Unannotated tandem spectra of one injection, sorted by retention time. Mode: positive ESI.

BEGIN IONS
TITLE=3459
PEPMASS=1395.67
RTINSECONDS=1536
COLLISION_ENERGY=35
420.44 15
421.54 47
439.49 55
457.48 28
495.40 13
501.10 9
553.40 9
564.91 11
596.54 24
597.39 43
615.23 100
633.22 39
705.67 11
711.10 38
841.27 13
974.90 8
1053.04 9
1070.84 11
1107.21 12
1177.44 8
1232.84 28
1250.18 21
END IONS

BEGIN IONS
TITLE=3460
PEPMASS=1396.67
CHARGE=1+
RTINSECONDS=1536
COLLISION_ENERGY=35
421.44 16
439.34 20
440.47 5
457.35 20
491.58 6
579.47 7
580.40 6
597.32 36
598.29 14
615.35 100
616.45 16
633.07 22
650.50 4
894.69 5
974.73 5
1054.52 8
1231.50 5
1232.85 15
1233.87 7
1304.91 4
1314.17 17
1314.79 6
END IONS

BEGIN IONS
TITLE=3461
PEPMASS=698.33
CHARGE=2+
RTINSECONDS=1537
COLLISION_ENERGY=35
334.20 22
365.32 12
381.52 31
429.39 16
466.27 14
517.99 14
535.05 16
560.71 16
570.15 16
586.31 12
598.66 100
599.29 24
608.33 26
609.35 16
617.05 11
635.51 20
666.49 10
671.55 17
678.69 17
679.71 31
681.12 15
745.39 18
END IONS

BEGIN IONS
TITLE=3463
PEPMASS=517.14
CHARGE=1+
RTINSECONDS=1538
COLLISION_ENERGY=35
269.12 100
270.17 14
431.19 12
432.27 3
473.22 3
499.10 4
END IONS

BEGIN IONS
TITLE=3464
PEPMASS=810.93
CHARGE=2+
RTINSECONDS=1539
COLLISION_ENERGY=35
308.33 4
665.98 24
666.91 6
680.10 100
681.13 12
722.72 26
723.64 6
727.74 6
736.40 99
737.13 69
788.07 22
792.74 6
793.55 9
994.47 6
995.48 5
1065.57 17
1066.52 9
1164.58 26
1165.76 12
1166.66 6
1221.67 17
1222.65 9
END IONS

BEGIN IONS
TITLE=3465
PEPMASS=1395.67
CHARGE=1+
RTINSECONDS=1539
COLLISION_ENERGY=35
421.35 25
439.49 100
457.18 4
521.38 3
559.51 6
597.22 19
598.43 5
615.36 99
633.11 19
711.37 15
813.24 13
1035.47 26
1107.42 19
1169.22 4
1214.62 14
1232.80 19
END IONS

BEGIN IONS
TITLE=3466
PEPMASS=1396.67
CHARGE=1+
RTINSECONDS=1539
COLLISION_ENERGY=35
421.61 47
439.20 19
450.60 32
457.37 41
458.49 22
500.83 19
505.96 25
561.38 33
579.12 20
597.67 49
614.60 41
615.34 92
633.16 80
661.13 21
783.19 19
813.09 55
877.60 28
975.47 29
1145.63 26
1232.80 100
1234.10 59
1314.77 27
END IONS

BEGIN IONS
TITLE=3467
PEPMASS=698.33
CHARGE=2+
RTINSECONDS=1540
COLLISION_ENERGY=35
319.25 11
362.60 20
379.01 20
441.21 15
445.63 40
536.17 37
543.21 10
547.40 11
586.21 61
587.27 22
598.28 100
599.52 18
601.22 23
606.78 39
659.81 30
660.58 24
666.65 21
674.67 29
679.10 40
680.38 37
913.62 27
1106.60 29
END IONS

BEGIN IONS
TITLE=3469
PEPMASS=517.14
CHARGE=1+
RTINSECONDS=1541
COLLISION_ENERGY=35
269.16 100
270.22 17
431.19 12
432.18 2
473.22 2
499.13 4
END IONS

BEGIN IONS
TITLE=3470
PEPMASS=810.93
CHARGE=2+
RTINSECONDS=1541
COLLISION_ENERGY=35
666.12 26
679.82 58
680.59 56
681.57 5
722.67 29
723.49 6
728.08 9
736.35 100
737.07 95
737.98 9
788.11 25
793.18 15
794.16 8
994.58 7
995.49 5
1065.51 17
1066.62 7
1164.61 29
1165.55 18
1166.61 6
1221.66 15
1222.68 11
END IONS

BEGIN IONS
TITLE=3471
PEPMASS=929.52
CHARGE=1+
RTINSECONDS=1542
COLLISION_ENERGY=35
309.29 3
340.07 4
351.26 7
405.41 12
423.41 100
424.47 15
441.31 24
442.66 4
499.45 4
537.09 9
555.41 23
572.60 4
573.22 26
574.57 4
581.43 65
582.50 5
599.22 70
600.37 7
713.38 9
730.11 5
731.21 40
748.51 5
END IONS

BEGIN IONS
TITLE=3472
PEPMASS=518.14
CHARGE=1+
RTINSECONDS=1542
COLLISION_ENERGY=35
269.17 100
270.20 17
271.20 6
431.17 11
432.21 3
473.11 3
499.05 4
END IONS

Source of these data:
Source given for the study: Glycine max
MS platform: LTQ-FT (Thermo Fisher Scientific)
Sample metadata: organism: Glycine max; tissue: green seed; cultivar: Tanbakuro
Data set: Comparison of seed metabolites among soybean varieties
